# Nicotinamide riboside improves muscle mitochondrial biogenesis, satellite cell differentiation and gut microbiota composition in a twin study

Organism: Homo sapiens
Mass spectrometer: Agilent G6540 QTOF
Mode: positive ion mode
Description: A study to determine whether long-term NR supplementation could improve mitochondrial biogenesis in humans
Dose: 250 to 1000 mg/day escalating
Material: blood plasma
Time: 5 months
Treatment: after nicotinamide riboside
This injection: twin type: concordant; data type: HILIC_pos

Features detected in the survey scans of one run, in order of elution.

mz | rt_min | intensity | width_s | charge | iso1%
195.147 | 7.96 | 4.7e2 | 15 | - | -
378.322 | 7.96 | 4.5e2 | 5 | - | -
142.938 | 7.97 | 1.0e3 | 10 | - | -
90.935 | 7.97 | 4.6e2 | 13 | - | -
333.298 | 7.97 | 4.0e2 | 9 | - | -
312.362 | 7.98 | 6.3e2 | 26 | - | -
707.489 | 7.98 | 4.0e2 | 25 | - | -
152.118 | 7.99 | 7.2e2 | 10 | - | -
308.293 | 7.99 | 4.5e2 | 7 | - | -
358.091 | 7.99 | 3.9e2 | 9 | - | -
244.191 | 8.00 | 7.8e2 | 31 | - | -
146.081 | 8.00 | 4.8e2 | 3 | - | -
313.871 | 8.00 | 4.0e2 | 4 | - | -
316.322 | 8.01 | 6.8e2 | 7 | - | -
483.408 | 8.01 | 6.1e2 | 21 | - | -
208.169 | 8.01 | 3.7e2 | 5 | - | -
123.055 | 8.02 | 4.7e2 | 20 | - | -
600.467 | 8.02 | 4.6e2 | 18 | - | -
393.292 | 8.02 | 3.8e2 | 18 | - | -
214.180 | 8.03 | 3.9e2 | 12 | - | -
663.453 | 8.04 | 1.6e3 | 46 | - | -
182.985 | 8.04 | 9.5e2 | 9 | - | -
340.350 | 8.04 | 4.8e2 | 8 | - | -
584.473 | 8.04 | 4.4e2 | 22 | - | -
571.462 | 8.04 | 4.3e2 | 23 | - | -
156.077 | 8.04 | 4.2e2 | 9 | - | -
439.382 | 8.05 | 4.8e2 | 44 | - | -
384.399 | 8.05 | 4.7e2 | 10 | - | -
147.983 | 8.05 | 3.8e2 | 5 | - | -
512.418 | 8.06 | 7.0e2 | 7 | - | -
172.956 | 8.06 | 4.7e2 | 5 | - | -
145.076 | 8.06 | 4.2e2 | 10 | - | -
184.985 | 8.06 | 4.2e2 | 4 | - | -
157.170 | 8.07 | 4.2e2 | 9 | - | -
229.199 | 8.07 | 4.1e2 | 12 | - | -
162.127 | 8.07 | 3.8e2 | 16 | - | -
136.050 | 8.09 | 4.5e2 | 4 | - | -
570.457 | 8.10 | 8.2e2 | 11 | - | -
384.349 | 8.11 | 9.3e2 | 16 | - | -
556.442 | 8.11 | 6.0e2 | 18 | - | -
133.077 | 8.11 | 3.8e2 | 7 | - | -
64.016 | 8.14 | 1.6e3 | 6 | - | -
323.932 | 8.14 | 1.0e3 | 10 | - | -
193.142 | 8.14 | 9.6e2 | 16 | - | -
516.822 | 8.14 | 7.3e2 | 4 | - | -
307.910 | 8.14 | 5.7e2 | 4 | - | -
364.958 | 8.14 | 5.3e2 | 10 | - | -
448.834 | 8.15 | 2.0e3 | 4 | - | -
344.875 | 8.15 | 1.5e3 | 3 | - | -
385.902 | 8.15 | 1.4e3 | 4 | - | -
474.834 | 8.15 | 9.1e2 | 3 | - | -
578.793 | 8.15 | 7.5e2 | 3 | - | -
552.792 | 8.15 | 5.2e2 | 5 | - | -
413.265 | 8.15 | 4.3e2 | 21 | - | -
84.959 | 8.16 | 1.6e3 | 8 | - | -
359.902 | 8.16 | 1.3e3 | 6 | - | -
422.835 | 8.16 | 7.8e2 | 2 | - | -
391.863 | 8.16 | 5.0e2 | 4 | - | -
412.862 | 8.16 | 4.2e2 | 4 | - | -
472.817 | 8.16 | 4.2e2 | 4 | - | -
438.806 | 8.16 | 4.1e2 | 8 | - | -
140.916 | 8.16 | 3.7e2 | 4 | - | -
114.055 | 8.18 | 4.9e2 | 7 | - | -
356.077 | 8.18 | 3.8e2 | 6 | - | -
377.326 | 8.18 | 3.7e2 | 7 | - | -
427.888 | 8.19 | 6.8e2 | 7 | - | -
307.913 | 8.19 | 6.6e2 | 9 | - | -
168.016 | 8.19 | 5.4e2 | 8 | - | -
266.888 | 8.19 | 3.9e2 | 8 | - | -
282.906 | 8.20 | 1.5e3 | 12 | - | -
142.097 | 8.20 | 8.2e2 | 5 | - | -
226.160 | 8.20 | 5.7e2 | 11 | - | -
312.362 | 8.21 | 5.4e2 | 18 | - | -
245.917 | 8.21 | 4.0e2 | 11 | - | -
266.222 | 8.21 | 3.8e2 | 5 | - | -
409.370 | 8.21 | 3.7e2 | 6 | - | -
218.979 | 8.22 | 9.8e2 | 14 | - | -
112.039 | 8.23 | 6.8e2 | 9 | - | -
235.000 | 8.24 | 1.5e3 | 34 | - | -
145.985 | 8.24 | 5.1e2 | 10 | - | -
316.318 | 8.24 | 4.9e2 | 12 | - | -
124.039 | 8.24 | 4.3e2 | 11 | - | -
212.142 | 8.26 | 6.6e2 | 6 | - | -
271.916 | 8.26 | 5.5e2 | 29 | - | -
322.288 | 8.27 | 6.3e2 | 11 | - | -
111.055 | 8.27 | 5.8e2 | 13 | - | -
483.410 | 8.27 | 4.9e2 | 20 | - | -
513.421 | 8.27 | 3.8e2 | 7 | - | -
183.945 | 8.29 | 4.3e2 | 4 | - | -
177.957 | 8.30 | 7.3e2 | 7 | - | -
152.118 | 8.32 | 7.2e2 | 9 | - | -
226.180 | 8.32 | 4.3e2 | 6 | - | -
419.315 | 8.32 | 3.9e2 | 8 | - | -
377.326 | 8.32 | 3.9e2 | 4 | - | -
229.199 | 8.33 | 5.0e2 | 4 | - | -
350.891 | 8.33 | 4.1e2 | 7 | - | -
218.983 | 8.34 | 8.7e2 | 7 | - | -
244.190 | 8.34 | 7.7e2 | 9 | - | -
103.050 | 8.34 | 5.6e2 | 36 | - | -
276.194 | 8.35 | 4.7e2 | 5 | - | -
307.914 | 8.35 | 4.6e2 | 4 | - | -
375.899 | 8.35 | 4.1e2 | 5 | - | -
208.134 | 8.36 | 7.3e2 | 9 | - | -
227.175 | 8.36 | 5.3e2 | 10 | - | -
675.676 | 8.36 | 4.7e2 | 13 | - | -
212.145 | 8.37 | 6.5e2 | 13 | - | -
279.160 | 8.38 | 4.9e2 | 19 | - | -
600.468 | 8.39 | 4.6e2 | 20 | - | -
181.170 | 8.39 | 3.8e2 | 6 | - | -
378.980 | 8.40 | 1.8e3 | 2 | - | -
503.960 | 8.40 | 9.1e2 | 4 | - | -
476.958 | 8.40 | 5.9e2 | 4 | - | -
924.020 | 8.40 | 4.7e2 | 5 | - | -
614.489 | 8.40 | 4.5e2 | 3 | 1 | 45
203.064 | 8.42 | 7.7e2 | 10 | - | -
527.434 | 8.42 | 5.8e2 | 20 | - | -
226.158 | 8.42 | 5.7e2 | 10 | - | -
428.336 | 8.42 | 4.6e2 | 4 | - | -
177.957 | 8.43 | 7.9e2 | 23 | - | -
157.170 | 8.43 | 4.1e2 | 6 | - | -
316.323 | 8.44 | 4.9e2 | 7 | - | -
350.891 | 8.44 | 4.6e2 | 4 | - | -
211.002 | 8.46 | 7.6e2 | 6 | - | -
261.961 | 8.46 | 6.0e2 | 6 | - | -
162.126 | 8.46 | 5.2e2 | 6 | - | -
340.349 | 8.46 | 4.3e2 | 16 | - | -
413.269 | 8.47 | 6.5e2 | 9 | - | -
243.289 | 8.47 | 6.3e2 | 12 | - | -
199.133 | 8.48 | 7.4e2 | 10 | - | -
308.294 | 8.49 | 5.6e2 | 16 | - | -
193.974 | 8.50 | 7.8e2 | 8 | - | -
145.076 | 8.50 | 6.9e2 | 4 | - | -
239.083 | 8.50 | 4.6e2 | 9 | - | -
372.345 | 8.50 | 4.5e2 | 4 | - | -
435.323 | 8.51 | 7.0e2 | 6 | - | -
428.340 | 8.51 | 5.9e2 | 7 | - | -
218.983 | 8.52 | 7.9e2 | 6 | - | -
152.947 | 8.52 | 7.6e2 | 17 | - | -
229.198 | 8.52 | 5.5e2 | 17 | - | -
195.185 | 8.52 | 4.4e2 | 29 | - | -
123.055 | 8.53 | 4.5e2 | 28 | - | -
527.432 | 8.53 | 4.3e2 | 12 | - | -
150.127 | 8.54 | 5.8e2 | 4 | - | -
237.233 | 8.55 | 6.5e2 | 56 | - | -
658.509 | 8.55 | 5.1e2 | 10 | - | -
483.409 | 8.57 | 5.5e2 | 9 | - | -
395.357 | 8.57 | 5.3e2 | 34 | - | -
428.382 | 8.57 | 4.0e2 | 4 | - | -
308.296 | 8.57 | 3.9e2 | 4 | - | -
316.321 | 8.58 | 4.4e2 | 9 | - | -
377.327 | 8.58 | 4.2e2 | 14 | - | -
384.404 | 8.59 | 9.3e2 | 2 | - | -
227.175 | 8.59 | 6.1e2 | 27 | - | -
358.366 | 8.59 | 3.8e2 | 14 | - | -
114.090 | 8.60 | 3.7e2 | 18 | - | -
136.112 | 8.61 | 1.2e3 | 4 | - | -
129.102 | 8.62 | 5.7e2 | 23 | - | -
184.003 | 8.62 | 4.0e2 | 6 | - | -
208.131 | 8.63 | 4.6e2 | 5 | - | -
214.253 | 8.63 | 3.7e2 | 19 | - | -
199.131 | 8.65 | 6.2e2 | 12 | - | -
225.131 | 8.66 | 6.5e2 | 13 | - | -
115.086 | 8.66 | 5.1e2 | 4 | - | -
675.674 | 8.68 | 4.6e2 | 23 | - | -
600.466 | 8.68 | 4.2e2 | 13 | - | -
112.039 | 8.69 | 6.6e2 | 4 | - | -
151.035 | 8.70 | 3.8e2 | 15 | - | -
709.511 | 8.71 | 3.7e2 | 6 | - | -
439.382 | 8.72 | 4.3e2 | 13 | - | -
372.349 | 8.72 | 3.9e2 | 7 | - | -
437.346 | 8.73 | 7.7e2 | 35 | - | -
171.149 | 8.73 | 4.1e2 | 6 | - | -
284.295 | 8.74 | 6.4e2 | 23 | - | -
212.144 | 8.74 | 4.5e2 | 3 | - | -
428.336 | 8.74 | 4.4e2 | 15 | - | -
90.935 | 8.74 | 3.9e2 | 12 | - | -
584.474 | 8.74 | 3.7e2 | 22 | - | -
312.361 | 8.75 | 7.0e2 | 25 | - | -
208.134 | 8.76 | 6.8e2 | 6 | - | -
419.313 | 8.76 | 3.7e2 | 9 | - | -
243.288 | 8.77 | 4.7e2 | 11 | - | -
214.916 | 8.78 | 6.5e2 | 16 | - | -
272.234 | 8.80 | 4.5e2 | 32 | - | -
211.002 | 8.81 | 5.3e2 | 13 | - | -
483.409 | 8.81 | 4.9e2 | 6 | - | -
226.160 | 8.81 | 4.4e2 | 10 | - | -
350.326 | 8.82 | 6.8e2 | 34 | - | -
614.484 | 8.82 | 5.8e2 | 42 | - | -
565.567 | 8.82 | 4.3e2 | 6 | - | -
364.341 | 8.84 | 6.1e2 | 15 | - | -
226.180 | 8.84 | 4.9e2 | 6 | - | -
168.124 | 8.85 | 5.3e2 | 6 | - | -
157.170 | 8.85 | 3.9e2 | 16 | - | -
218.984 | 8.86 | 1.1e3 | 6 | - | -
161.071 | 8.86 | 5.3e2 | 6 | - | -
139.049 | 8.86 | 4.9e2 | 6 | - | -
199.141 | 8.86 | 4.8e2 | 4 | - | -
152.947 | 8.87 | 5.4e2 | 20 | - | -
708.507 | 8.88 | 7.2e2 | 10 | - | -
384.405 | 8.89 | 5.6e2 | 7 | - | -
